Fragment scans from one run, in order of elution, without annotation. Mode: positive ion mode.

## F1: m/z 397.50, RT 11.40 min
mass | 55.0545 | 59.0606 | 79.0590 | 81.0772 | 83.0930 | 91.0594 | 100.1154 | 182.1902 | 183.1936
rel. int. | 17 | 39 | 3 | 2 | 14 | 4 | 4 | 100 | 13

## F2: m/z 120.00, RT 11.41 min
mass | 50.0155 | 51.0233 | 53.0025 | 53.0389 | 55.0181 | 55.0545 | 56.0497 | 56.0579 | 57.0701 | 58.0290 | 58.0654 | 59.0732 | 60.0446 | 65.0387 | 67.0543 | 69.0336 | 69.0699 | 79.0590 | 81.0772 | 83.0930 | 85.0351 | 91.0594 | 93.0741 | 94.0693 | 95.0534 | 95.0898 | 96.0488 | 98.0997 | 98.9875 | 100.0790 | 103.0566 | 105.0459 | 105.0710 | 108.0820 | 110.0600 | 118.0862
rel. int. | 5 | 6 | 6 | 11 | 4 | 100 | 6 | 5 | 3 | 7 | 36 | 25 | 42 | 12 | 15 | 4 | 6 | 19 | 13 | 20 | 8 | 22 | 4 | 3 | 11 | 4 | 4 | 4 | 4 | 13 | 3 | 8 | 6 | 10 | 3 | 18

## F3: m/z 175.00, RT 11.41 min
mass | 53.0389 | 55.0545 | 56.0579 | 83.0930 | 84.0955 | 100.1154 | 101.1177
rel. int. | 2 | 58 | 3 | 100 | 7 | 55 | 4

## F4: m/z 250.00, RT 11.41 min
mass | 51.0233 | 53.0389 | 55.0181 | 55.0545 | 65.0387 | 67.0543 | 69.0700 | 71.0492 | 77.0409 | 79.0590 | 81.0772 | 83.0930 | 91.0594 | 93.0741 | 95.0534 | 95.0898 | 97.0681 | 97.1045 | 105.0460 | 105.0711 | 107.0867 | 109.0648 | 109.1012 | 115.0542 | 119.0856 | 121.0648 | 121.1012 | 123.0804 | 125.0961 | 128.0620 | 133.1011 | 135.0804 | 140.1434 | 152.0621 | 182.1903 | 184.0341
rel. int. | 21 | 51 | 23 | 80 | 59 | 42 | 25 | 21 | 24 | 63 | 47 | 37 | 100 | 40 | 63 | 35 | 24 | 51 | 34 | 34 | 45 | 25 | 21 | 60 | 26 | 21 | 27 | 27 | 39 | 34 | 20 | 21 | 31 | 24 | 37 | 24

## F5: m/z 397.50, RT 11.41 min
mass | 55.0545 | 59.0606 | 79.0590 | 81.0772 | 83.0930 | 91.0594 | 100.1154 | 182.1903 | 183.1937
rel. int. | 18 | 39 | 3 | 2 | 14 | 4 | 4 | 100 | 13

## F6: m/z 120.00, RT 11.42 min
mass | 50.0155 | 51.0233 | 53.0025 | 53.0389 | 55.0182 | 55.0545 | 56.0498 | 56.0579 | 58.0290 | 58.0654 | 59.0732 | 60.0446 | 65.0387 | 67.0543 | 69.0336 | 69.0700 | 71.0492 | 79.0590 | 81.0772 | 83.0930 | 85.0351 | 91.0594 | 93.0741 | 94.0694 | 95.0534 | 95.0898 | 96.0487 | 98.0998 | 98.9875 | 100.0790 | 103.0566 | 105.0459 | 105.0711 | 108.0819 | 110.0600 | 118.0862
rel. int. | 4 | 6 | 7 | 11 | 4 | 100 | 7 | 5 | 7 | 35 | 24 | 44 | 12 | 17 | 4 | 5 | 3 | 21 | 14 | 18 | 9 | 24 | 5 | 3 | 13 | 4 | 4 | 5 | 4 | 12 | 3 | 7 | 7 | 11 | 3 | 19

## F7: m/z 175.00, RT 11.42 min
mass | 53.0025 | 53.0389 | 55.0545 | 56.0579 | 83.0930 | 84.0956 | 100.1154 | 101.1177
rel. int. | 2 | 3 | 61 | 3 | 100 | 7 | 55 | 3

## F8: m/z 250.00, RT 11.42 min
mass | 53.0389 | 55.0181 | 55.0545 | 65.0387 | 67.0543 | 69.0699 | 77.0409 | 79.0590 | 81.0772 | 83.0930 | 91.0594 | 93.0741 | 95.0534 | 95.0898 | 97.0681 | 97.1045 | 99.0474 | 103.0565 | 105.0459 | 105.0711 | 107.0867 | 109.0648 | 109.1012 | 115.0542 | 119.0855 | 121.0648 | 121.1012 | 123.0804 | 125.0961 | 128.0620 | 133.1011 | 135.0804 | 140.1434 | 152.0621 | 182.1903 | 184.0341
rel. int. | 45 | 21 | 74 | 58 | 42 | 25 | 24 | 60 | 48 | 42 | 100 | 43 | 66 | 36 | 25 | 58 | 20 | 20 | 34 | 36 | 47 | 26 | 20 | 66 | 29 | 22 | 27 | 26 | 46 | 37 | 20 | 22 | 29 | 26 | 41 | 29

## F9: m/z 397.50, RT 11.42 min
mass | 55.0545 | 59.0606 | 67.0543 | 79.0590 | 81.0772 | 83.0930 | 91.0594 | 98.0998 | 100.1155 | 180.1746 | 182.1903 | 183.1937
rel. int. | 16 | 41 | 2 | 3 | 3 | 13 | 4 | 2 | 4 | 2 | 100 | 13

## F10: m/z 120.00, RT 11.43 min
mass | 50.0155 | 51.0233 | 53.0025 | 53.0389 | 55.0181 | 55.0545 | 56.0498 | 56.0579 | 57.0701 | 58.0290 | 58.0654 | 59.0732 | 60.0446 | 65.0387 | 67.0543 | 69.0336 | 69.0700 | 79.0590 | 81.0772 | 83.0930 | 85.0351 | 91.0594 | 93.0741 | 95.0534 | 95.0898 | 96.0487 | 98.0998 | 98.9875 | 100.0791 | 103.0565 | 105.0459 | 105.0711 | 106.0663 | 108.0820 | 110.0600 | 118.0862
rel. int. | 5 | 6 | 6 | 12 | 4 | 100 | 6 | 5 | 3 | 7 | 35 | 24 | 46 | 12 | 19 | 4 | 6 | 22 | 15 | 20 | 9 | 26 | 6 | 12 | 5 | 4 | 4 | 4 | 14 | 3 | 7 | 8 | 3 | 11 | 3 | 19

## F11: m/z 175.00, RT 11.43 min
mass | 53.0389 | 55.0545 | 56.0579 | 83.0930 | 84.0955 | 100.1154 | 101.1177
rel. int. | 2 | 58 | 2 | 100 | 7 | 59 | 4

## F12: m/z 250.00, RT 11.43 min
mass | 53.0389 | 55.0181 | 55.0545 | 65.0387 | 67.0543 | 69.0700 | 71.0492 | 77.0409 | 79.0590 | 81.0772 | 83.0930 | 91.0594 | 93.0741 | 95.0534 | 95.0898 | 97.0681 | 97.1045 | 99.0474 | 105.0460 | 105.0711 | 107.0867 | 109.0648 | 109.1012 | 115.0542 | 119.0856 | 121.0648 | 121.1012 | 123.0804 | 125.0961 | 128.0620 | 133.1011 | 135.0804 | 140.1434 | 152.0621 | 182.1904 | 184.0341
rel. int. | 47 | 21 | 76 | 58 | 45 | 25 | 20 | 23 | 62 | 46 | 40 | 100 | 44 | 63 | 35 | 24 | 54 | 20 | 35 | 37 | 48 | 26 | 21 | 62 | 30 | 23 | 25 | 28 | 45 | 35 | 21 | 20 | 23 | 22 | 31 | 20

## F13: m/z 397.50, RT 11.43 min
mass | 55.0545 | 59.0606 | 67.0543 | 79.0590 | 81.0772 | 83.0930 | 91.0594 | 95.0534 | 100.1154 | 105.0711 | 182.1903 | 183.1937
rel. int. | 20 | 51 | 3 | 4 | 3 | 16 | 5 | 2 | 4 | 3 | 100 | 13

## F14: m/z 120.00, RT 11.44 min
mass | 50.0155 | 51.0233 | 53.0025 | 53.0389 | 55.0181 | 55.0545 | 56.0498 | 56.0579 | 58.0290 | 58.0654 | 59.0732 | 60.0446 | 65.0387 | 67.0543 | 69.0336 | 69.0699 | 71.0492 | 79.0590 | 80.0543 | 81.0772 | 83.0930 | 85.0351 | 91.0594 | 93.0741 | 95.0534 | 95.0898 | 96.0487 | 98.0998 | 98.9875 | 100.0791 | 103.0565 | 105.0459 | 105.0711 | 108.0820 | 110.0600 | 118.0862
rel. int. | 5 | 6 | 6 | 12 | 5 | 100 | 6 | 5 | 7 | 38 | 26 | 46 | 13 | 18 | 4 | 6 | 3 | 23 | 3 | 15 | 19 | 7 | 25 | 6 | 12 | 4 | 4 | 3 | 4 | 14 | 4 | 7 | 8 | 9 | 4 | 22

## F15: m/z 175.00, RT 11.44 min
mass | 53.0389 | 55.0545 | 56.0579 | 83.0930 | 84.0955 | 100.1154 | 101.1177
rel. int. | 3 | 60 | 3 | 100 | 7 | 56 | 4

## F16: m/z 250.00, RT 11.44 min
mass | 51.0233 | 53.0389 | 55.0182 | 55.0545 | 65.0387 | 67.0543 | 69.0699 | 71.0492 | 77.0409 | 79.0590 | 81.0772 | 83.0930 | 91.0594 | 93.0741 | 95.0534 | 95.0898 | 97.0681 | 97.1045 | 103.0565 | 105.0460 | 105.0711 | 107.0867 | 109.0648 | 109.1012 | 115.0542 | 119.0856 | 121.0648 | 121.1012 | 123.0804 | 125.0961 | 128.0620 | 133.1011 | 135.0804 | 152.0621 | 182.1903 | 184.0341
rel. int. | 21 | 46 | 20 | 68 | 60 | 40 | 25 | 21 | 24 | 62 | 45 | 38 | 100 | 45 | 67 | 37 | 25 | 51 | 20 | 34 | 37 | 47 | 28 | 24 | 65 | 29 | 24 | 30 | 30 | 41 | 37 | 22 | 22 | 22 | 30 | 23

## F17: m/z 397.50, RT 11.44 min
mass | 55.0545 | 59.0606 | 67.0543 | 79.0590 | 81.0772 | 83.0930 | 91.0594 | 95.0534 | 98.0998 | 100.1155 | 105.0711 | 182.1903 | 183.1937
rel. int. | 19 | 47 | 2 | 3 | 3 | 14 | 5 | 2 | 2 | 4 | 2 | 100 | 13

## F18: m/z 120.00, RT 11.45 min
mass | 50.0155 | 51.0233 | 53.0025 | 53.0389 | 55.0181 | 55.0545 | 56.0497 | 56.0578 | 57.0701 | 58.0290 | 58.0654 | 59.0732 | 60.0446 | 65.0387 | 67.0543 | 69.0336 | 69.0699 | 79.0590 | 81.0772 | 83.0930 | 85.0351 | 91.0594 | 93.0741 | 94.0694 | 95.0534 | 95.0898 | 96.0487 | 98.0997 | 98.9876 | 100.0790 | 103.0565 | 105.0459 | 105.0711 | 108.0819 | 110.0600 | 118.0862
rel. int. | 5 | 6 | 7 | 12 | 5 | 100 | 7 | 6 | 3 | 8 | 40 | 29 | 48 | 14 | 20 | 5 | 7 | 22 | 17 | 19 | 7 | 28 | 6 | 3 | 12 | 5 | 4 | 4 | 4 | 13 | 4 | 8 | 8 | 9 | 3 | 22

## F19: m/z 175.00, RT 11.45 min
mass | 53.0025 | 53.0389 | 55.0545 | 56.0579 | 83.0930 | 84.0956 | 100.1154 | 101.1177
rel. int. | 2 | 3 | 60 | 3 | 100 | 7 | 58 | 4

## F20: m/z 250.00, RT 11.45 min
mass | 51.0233 | 53.0389 | 55.0181 | 55.0545 | 65.0387 | 67.0543 | 69.0699 | 71.0491 | 77.0409 | 79.0590 | 81.0772 | 83.0566 | 83.0930 | 91.0594 | 93.0741 | 95.0534 | 95.0898 | 97.0681 | 97.1044 | 99.0474 | 105.0459 | 105.0710 | 107.0867 | 109.0648 | 109.1011 | 115.0542 | 119.0855 | 121.0648 | 121.1011 | 123.0804 | 125.0960 | 128.0620 | 133.1011 | 135.0804 | 152.0620 | 182.1903
rel. int. | 20 | 46 | 21 | 63 | 56 | 41 | 23 | 22 | 25 | 61 | 47 | 21 | 36 | 100 | 39 | 65 | 37 | 24 | 43 | 22 | 32 | 36 | 46 | 28 | 22 | 61 | 28 | 23 | 27 | 28 | 35 | 38 | 21 | 21 | 23 | 25

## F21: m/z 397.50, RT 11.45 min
mass | 55.0545 | 59.0606 | 67.0543 | 79.0590 | 81.0772 | 83.0930 | 91.0594 | 95.0534 | 100.1155 | 105.0711 | 182.1903 | 183.1937
rel. int. | 16 | 43 | 2 | 4 | 3 | 13 | 4 | 2 | 4 | 2 | 100 | 13

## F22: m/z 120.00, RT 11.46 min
mass | 50.0155 | 51.0233 | 53.0025 | 53.0389 | 55.0182 | 55.0545 | 56.0498 | 56.0579 | 58.0290 | 58.0654 | 59.0732 | 60.0446 | 65.0387 | 67.0543 | 69.0336 | 69.0700 | 71.0492 | 79.0590 | 81.0772 | 83.0930 | 85.0352 | 91.0594 | 93.0741 | 94.0694 | 95.0534 | 95.0898 | 96.0488 | 98.0998 | 98.9875 | 100.0791 | 103.0566 | 105.0459 | 105.0711 | 108.0820 | 110.0600 | 118.0862
rel. int. | 6 | 7 | 7 | 13 | 6 | 100 | 7 | 5 | 8 | 36 | 26 | 49 | 15 | 23 | 5 | 7 | 4 | 24 | 16 | 17 | 6 | 28 | 7 | 4 | 13 | 4 | 4 | 3 | 4 | 14 | 3 | 8 | 8 | 8 | 4 | 19

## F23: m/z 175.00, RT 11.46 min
mass | 53.0389 | 55.0545 | 56.0579 | 83.0930 | 84.0956 | 100.1155 | 101.1178
rel. int. | 3 | 59 | 3 | 100 | 6 | 59 | 4

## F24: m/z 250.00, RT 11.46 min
mass | 51.0233 | 53.0389 | 55.0182 | 55.0545 | 65.0387 | 67.0543 | 69.0700 | 71.0492 | 77.0409 | 79.0590 | 81.0772 | 83.0930 | 91.0594 | 93.0741 | 95.0534 | 95.0898 | 97.0681 | 97.1045 | 99.0474 | 105.0460 | 105.0711 | 107.0867 | 109.0648 | 109.1012 | 115.0542 | 119.0856 | 121.0648 | 121.1012 | 123.0804 | 125.0961 | 128.0620 | 133.1011 | 135.0804 | 149.0961 | 152.0621 | 182.1903
rel. int. | 21 | 47 | 21 | 54 | 60 | 40 | 26 | 22 | 24 | 60 | 47 | 31 | 100 | 39 | 63 | 38 | 25 | 34 | 24 | 32 | 36 | 45 | 28 | 22 | 60 | 30 | 21 | 28 | 29 | 30 | 37 | 22 | 21 | 20 | 22 | 23

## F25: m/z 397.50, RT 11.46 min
mass | 55.0546 | 59.0606 | 67.0544 | 79.0590 | 81.0773 | 83.0931 | 91.0594 | 93.0742 | 95.0535 | 98.0998 | 100.1155 | 105.0711 | 115.0543 | 182.1904 | 183.1938
rel. int. | 19 | 56 | 3 | 5 | 4 | 15 | 6 | 2 | 3 | 2 | 4 | 3 | 2 | 100 | 13

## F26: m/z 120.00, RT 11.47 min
mass | 50.0155 | 51.0233 | 53.0025 | 53.0389 | 55.0181 | 55.0545 | 56.0497 | 56.0578 | 58.0290 | 58.0654 | 59.0732 | 60.0446 | 63.0231 | 65.0387 | 67.0543 | 69.0336 | 69.0699 | 71.0492 | 79.0590 | 81.0772 | 83.0930 | 85.0351 | 91.0594 | 93.0741 | 95.0534 | 95.0898 | 96.0487 | 98.0998 | 98.9875 | 100.0790 | 103.0565 | 105.0459 | 105.0711 | 108.0819 | 110.0600 | 118.0862
rel. int. | 7 | 7 | 9 | 15 | 7 | 100 | 7 | 5 | 9 | 41 | 26 | 58 | 5 | 18 | 26 | 6 | 9 | 4 | 26 | 18 | 19 | 6 | 33 | 7 | 15 | 6 | 5 | 4 | 5 | 17 | 4 | 9 | 10 | 9 | 4 | 22

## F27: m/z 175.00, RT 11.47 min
mass | 53.0389 | 55.0545 | 56.0579 | 83.0930 | 84.0955 | 100.1154 | 101.1177
rel. int. | 3 | 56 | 3 | 100 | 6 | 60 | 4

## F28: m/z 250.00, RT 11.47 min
mass | 51.0233 | 53.0389 | 55.0181 | 55.0545 | 65.0387 | 67.0543 | 69.0699 | 71.0492 | 77.0409 | 79.0590 | 81.0772 | 83.0930 | 85.0715 | 91.0594 | 93.0741 | 95.0534 | 95.0898 | 97.0681 | 97.1045 | 99.0474 | 105.0459 | 105.0711 | 107.0867 | 109.0648 | 109.1012 | 115.0542 | 119.0856 | 121.0648 | 121.1012 | 123.0804 | 125.0961 | 128.0620 | 133.1011 | 135.0804 | 149.0962 | 152.0621
rel. int. | 23 | 49 | 22 | 59 | 59 | 40 | 28 | 20 | 23 | 61 | 44 | 27 | 19 | 100 | 41 | 63 | 36 | 27 | 29 | 24 | 31 | 33 | 41 | 27 | 23 | 59 | 27 | 22 | 28 | 29 | 24 | 38 | 21 | 19 | 19 | 19

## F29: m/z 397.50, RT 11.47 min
mass | 55.0545 | 59.0606 | 67.0543 | 79.0590 | 81.0772 | 83.0930 | 91.0594 | 93.0741 | 95.0534 | 98.0998 | 100.1155 | 105.0711 | 115.0542 | 182.1903 | 183.1937
rel. int. | 20 | 55 | 3 | 5 | 4 | 16 | 6 | 2 | 3 | 2 | 4 | 3 | 2 | 100 | 13

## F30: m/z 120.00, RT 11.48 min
mass | 50.0155 | 51.0233 | 53.0025 | 53.0389 | 55.0181 | 55.0545 | 56.0497 | 56.0579 | 58.0290 | 58.0654 | 59.0732 | 60.0446 | 63.0231 | 65.0387 | 67.0543 | 69.0336 | 69.0699 | 71.0492 | 79.0590 | 81.0772 | 83.0930 | 85.0351 | 91.0594 | 93.0741 | 95.0534 | 95.0898 | 96.0487 | 98.9875 | 100.0791 | 103.0565 | 105.0459 | 105.0711 | 106.0663 | 108.0820 | 110.0600 | 118.0862
rel. int. | 7 | 8 | 9 | 16 | 6 | 100 | 7 | 4 | 9 | 38 | 26 | 57 | 5 | 20 | 26 | 6 | 8 | 4 | 27 | 20 | 20 | 6 | 37 | 8 | 15 | 6 | 5 | 5 | 18 | 4 | 10 | 11 | 4 | 9 | 4 | 20

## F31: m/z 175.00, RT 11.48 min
mass | 53.0025 | 53.0389 | 55.0545 | 56.0578 | 83.0930 | 84.0955 | 100.1154 | 101.1178
rel. int. | 2 | 3 | 58 | 3 | 100 | 7 | 57 | 4

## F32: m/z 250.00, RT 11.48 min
mass | 51.0233 | 53.0389 | 55.0181 | 55.0545 | 65.0387 | 67.0543 | 69.0699 | 71.0492 | 77.0409 | 79.0590 | 81.0772 | 83.0566 | 83.0930 | 91.0594 | 93.0741 | 95.0534 | 95.0898 | 97.0681 | 97.1045 | 99.0474 | 105.0459 | 105.0711 | 107.0867 | 109.0648 | 109.1012 | 115.0542 | 119.0855 | 121.0647 | 121.1011 | 123.0804 | 125.0961 | 128.0620 | 133.1011 | 135.0804 | 149.0961 | 152.0620
rel. int. | 20 | 44 | 20 | 58 | 58 | 42 | 30 | 21 | 23 | 61 | 47 | 20 | 25 | 100 | 41 | 65 | 38 | 27 | 23 | 26 | 32 | 36 | 40 | 27 | 23 | 61 | 29 | 20 | 34 | 28 | 20 | 35 | 21 | 20 | 20 | 20

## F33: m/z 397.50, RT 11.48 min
mass | 53.0389 | 55.0545 | 59.0606 | 67.0543 | 79.0590 | 81.0772 | 83.0930 | 91.0594 | 93.0741 | 95.0534 | 100.1155 | 105.0711 | 115.0543 | 180.1746 | 182.1903 | 183.1937
rel. int. | 2 | 17 | 54 | 3 | 5 | 4 | 13 | 7 | 2 | 3 | 4 | 3 | 2 | 2 | 100 | 13

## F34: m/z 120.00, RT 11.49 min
mass | 50.0155 | 51.0233 | 53.0025 | 53.0389 | 55.0181 | 55.0545 | 56.0497 | 56.0578 | 58.0290 | 58.0654 | 59.0732 | 60.0446 | 63.0231 | 65.0387 | 67.0543 | 69.0336 | 69.0699 | 79.0590 | 80.0543 | 81.0772 | 83.0930 | 85.0351 | 91.0594 | 93.0741 | 95.0534 | 95.0898 | 96.0487 | 98.9875 | 100.0791 | 103.0565 | 105.0459 | 105.0711 | 106.0663 | 108.0820 | 110.0600 | 118.0862
rel. int. | 7 | 9 | 8 | 15 | 6 | 100 | 7 | 5 | 10 | 40 | 28 | 57 | 5 | 20 | 28 | 6 | 10 | 27 | 4 | 19 | 18 | 5 | 35 | 9 | 15 | 5 | 5 | 5 | 18 | 4 | 10 | 10 | 4 | 8 | 4 | 21

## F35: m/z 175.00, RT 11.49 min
mass | 53.0389 | 55.0545 | 56.0579 | 83.0930 | 84.0956 | 100.1154 | 101.1177
rel. int. | 2 | 59 | 3 | 100 | 6 | 59 | 4

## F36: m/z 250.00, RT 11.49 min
mass | 53.0389 | 55.0181 | 55.0545 | 65.0387 | 67.0543 | 69.0699 | 71.0492 | 77.0409 | 79.0590 | 81.0772 | 83.0566 | 83.0930 | 91.0594 | 93.0741 | 95.0534 | 95.0898 | 97.0681 | 97.1045 | 99.0474 | 105.0459 | 105.0711 | 107.0867 | 109.0648 | 109.1012 | 115.0542 | 119.0856 | 121.0648 | 121.1012 | 123.0804 | 125.0961 | 128.0620 | 133.1011 | 135.0804 | 145.1012 | 147.0804 | 149.0961
rel. int. | 42 | 22 | 54 | 56 | 39 | 33 | 21 | 24 | 60 | 45 | 20 | 23 | 100 | 41 | 58 | 39 | 29 | 20 | 25 | 29 | 34 | 39 | 27 | 22 | 58 | 27 | 19 | 33 | 27 | 18 | 34 | 24 | 19 | 18 | 19 | 20

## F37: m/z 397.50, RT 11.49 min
mass | 53.0389 | 55.0181 | 55.0545 | 59.0606 | 67.0543 | 79.0590 | 81.0772 | 83.0930 | 91.0594 | 93.0741 | 95.0534 | 95.0898 | 98.0998 | 100.1155 | 102.0937 | 105.0711 | 115.0542 | 182.1903 | 183.1937
rel. int. | 2 | 2 | 20 | 59 | 4 | 6 | 5 | 15 | 7 | 3 | 3 | 2 | 2 | 4 | 3 | 3 | 2 | 100 | 13

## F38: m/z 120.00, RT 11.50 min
mass | 50.0155 | 51.0233 | 53.0025 | 53.0389 | 55.0181 | 55.0545 | 56.0498 | 56.0578 | 58.0290 | 58.0654 | 59.0732 | 60.0446 | 63.0231 | 65.0387 | 67.0543 | 69.0336 | 69.0699 | 71.0492 | 79.0590 | 81.0772 | 83.0930 | 85.0351 | 91.0594 | 93.0741 | 95.0534 | 95.0898 | 96.0487 | 98.9875 | 100.0791 | 103.0565 | 105.0459 | 105.0711 | 106.0663 | 108.0820 | 110.0600 | 118.0862
rel. int. | 8 | 8 | 9 | 16 | 7 | 100 | 6 | 5 | 11 | 39 | 26 | 65 | 5 | 23 | 30 | 7 | 10 | 4 | 32 | 21 | 20 | 5 | 42 | 9 | 18 | 7 | 5 | 6 | 22 | 5 | 11 | 12 | 4 | 8 | 4 | 21

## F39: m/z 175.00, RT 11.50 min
mass | 53.0389 | 55.0545 | 56.0579 | 83.0930 | 84.0956 | 100.1154 | 101.1177
rel. int. | 2 | 57 | 3 | 100 | 7 | 59 | 4

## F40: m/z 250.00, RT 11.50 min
mass | 51.0233 | 53.0389 | 55.0181 | 55.0545 | 59.0494 | 65.0387 | 67.0543 | 69.0700 | 71.0492 | 77.0409 | 79.0590 | 81.0772 | 83.0566 | 83.0930 | 91.0594 | 93.0741 | 95.0534 | 95.0898 | 97.0681 | 99.0474 | 103.0565 | 105.0460 | 105.0711 | 107.0867 | 109.0648 | 109.1012 | 115.0542 | 119.0855 | 121.1012 | 123.0804 | 128.0620 | 133.1011 | 145.1012 | 147.0804 | 149.0961 | 152.0621
rel. int. | 18 | 44 | 20 | 52 | 20 | 57 | 40 | 34 | 22 | 22 | 58 | 48 | 20 | 24 | 100 | 43 | 59 | 41 | 28 | 26 | 19 | 29 | 33 | 37 | 25 | 21 | 60 | 28 | 36 | 27 | 36 | 21 | 18 | 19 | 18 | 19

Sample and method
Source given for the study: Air samples (PM2.5)
Acquired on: Q Exactive HF-X
Preparation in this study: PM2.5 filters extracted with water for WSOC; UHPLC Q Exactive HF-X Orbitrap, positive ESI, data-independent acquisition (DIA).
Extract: water (water-soluble organic compounds)
Material: PM2.5 air particulate
Study: MCOH LC-Orbitrap HRMS ESI+ WSOC Dataset
Repository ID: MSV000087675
